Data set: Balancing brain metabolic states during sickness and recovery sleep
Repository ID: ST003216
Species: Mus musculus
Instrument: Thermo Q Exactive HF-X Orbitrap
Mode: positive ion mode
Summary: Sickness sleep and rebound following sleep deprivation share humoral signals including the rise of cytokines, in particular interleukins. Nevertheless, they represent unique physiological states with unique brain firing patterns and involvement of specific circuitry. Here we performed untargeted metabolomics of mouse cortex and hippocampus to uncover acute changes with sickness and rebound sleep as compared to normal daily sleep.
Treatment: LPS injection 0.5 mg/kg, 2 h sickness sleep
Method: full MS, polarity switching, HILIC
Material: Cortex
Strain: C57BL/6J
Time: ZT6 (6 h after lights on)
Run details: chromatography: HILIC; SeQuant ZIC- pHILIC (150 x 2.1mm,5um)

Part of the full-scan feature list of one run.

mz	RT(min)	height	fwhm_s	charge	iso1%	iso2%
352.1232	6.51	3.3e5	29	-	-	-
156.0574	6.51	3.3e5	20	-	-	-
104.0528	6.53	1.1e6	15	-	-	-
107.0653	6.53	8.7e5	14	-	-	-
356.1164	6.53	4.6e5	11	-	-	-
91.0397	6.53	3.6e5	12	-	-	-
109.0632	6.55	4.1e6	15	-	-	-
155.0688	6.55	4.1e6	10	1	19	17
195.0877	6.55	8.1e5	153	-	-	-
276.1954	6.55	6.2e5	202	-	-	-
212.0684	6.55	6.0e5	16	-	-	-
140.0442	6.55	5.0e5	9	-	-	-
212.0988	6.56	1.5e6	16	-	-	-
212.1022	6.56	7.6e5	10	-	-	-
367.1594	6.56	4.7e5	12	-	-	-
194.1021	6.56	3.5e5	20	-	-	-
190.1072	6.58	4.4e6	24	-	-	-
133.0317	6.58	3.9e6	8	-	-	-
212.0899	6.58	1.1e6	17	-	-	-
156.0689	6.58	7.4e5	14	-	-	-
222.1251	6.60	7.0e5	19	-	-	-
127.1229	6.60	4.7e5	12	-	-	-
224.1126	6.64	5.0e6	14	1	7	-
155.0103	6.64	3.9e5	18	-	-	-
191.1105	6.64	3.4e5	64	-	-	-
98.0712	6.66	5.1e5	6	-	-	-
158.0447	6.66	4.3e5	19	-	-	-
232.1176	6.68	1.1e6	8	1	13	-
112.0868	6.68	5.6e5	7	-	-	-
110.0712	6.68	4.4e5	6	-	-	-
261.1441	6.72	5.8e5	9	-	-	-
391.9598	6.72	2.7e5	29	-	-	-
246.1300	6.73	2.0e6	9	2	23	-
491.2525	6.75	1.3e6	10	1	26	-
123.0552	6.75	6.6e5	68	-	-	-
204.0865	6.77	2.0e6	7	-	-	-
245.1604	6.79	8.8e5	12	1	15	-
206.1385	6.79	3.5e5	9	-	-	-
146.0599	6.81	1.9e6	6	-	-	-
141.1466	6.81	6.1e5	24	-	-	-
487.1774	6.83	5.6e5	7	-	-	-
203.1026	6.83	4.0e5	12	-	-	-
188.1280	6.83	2.8e5	17	-	-	-
455.1798	6.85	7.2e5	9	1	28	-
416.1841	6.85	5.8e5	10	1	23	-
126.0547	6.85	5.7e5	7	-	-	-
409.1862	6.85	5.6e5	8	1	31	-
295.1284	6.85	2.8e5	10	-	-	-
146.0599	6.87	2.1e6	6	1	11	-
118.0650	6.87	1.3e6	12	-	-	-
144.0807	6.87	1.1e6	11	1	10	-
227.0787	6.87	7.7e5	9	-	-	-
132.0807	6.87	7.3e5	9	-	-	-
130.0651	6.87	3.2e5	16	-	-	-
218.1133	6.87	2.9e5	15	-	-	-
113.0344	6.87	2.6e5	8	-	-	-
243.0527	6.87	2.6e5	8	-	-	-
159.0916	6.88	9.6e5	12	-	-	-
170.0599	6.88	5.5e5	10	-	-	-
244.1288	6.88	3.3e5	10	-	-	-
186.0760	6.90	1.6e6	16	1	9	8
205.1178	6.90	2.6e5	12	-	-	-
204.0866	6.92	3.6e6	15	1	9	-
222.0969	6.92	9.7e5	19	1	13	-
196.0801	6.92	4.3e5	172	-	-	-
282.0828	6.94	8.5e5	8	-	-	-
126.0548	6.94	5.9e5	8	-	-	-
144.0654	6.94	4.7e5	28	-	-	-
245.0766	6.96	3.1e6	9	1	9	-
190.1072	6.96	2.7e6	6	-	-	-
209.0556	6.96	1.1e6	10	-	-	-
155.0450	6.96	5.5e5	9	-	-	-
709.0718	6.96	5.4e5	24	-	-	-
313.9827	6.98	9.1e5	23	1	18	-
125.0361	6.98	7.1e5	28	-	-	-
208.0450	6.98	3.5e5	12	-	-	-
179.0450	6.98	3.1e5	10	-	-	-
148.0967	7.00	1.2e6	18	-	-	-
212.0684	7.00	7.4e5	19	-	-	-
228.0710	7.00	3.3e5	17	-	-	-
97.0049	7.00	2.6e5	17	-	-	-
126.0219	7.02	2.6e5	10	-	-	-
72.0807	7.04	3.6e6	5	-	-	-
135.1014	7.04	3.0e6	12	-	-	-
119.0895	7.04	2.3e6	5	-	-	-
210.0609	7.04	1.4e6	15	-	-	-
711.0688	7.04	1.0e6	25	1	20	-
183.0433	7.04	9.7e5	9	-	-	-
204.0531	7.04	5.2e5	25	-	-	-
338.0496	7.04	3.1e5	16	-	-	-
713.0658	7.05	1.2e6	21	-	-	-
118.0959	7.05	4.4e5	5	-	-	-
126.0548	7.05	3.4e5	14	-	-	-
174.1600	7.05	2.7e5	12	-	-	-
319.1130	7.07	2.9e6	9	1	12	-
152.0566	7.07	2.0e6	9	-	-	-
715.0628	7.07	1.0e6	25	-	-	-
717.0598	7.07	6.3e5	21	-	-	-
719.0571	7.07	3.4e5	19	-	-	-
176.1280	7.07	2.6e5	12	-	-	-
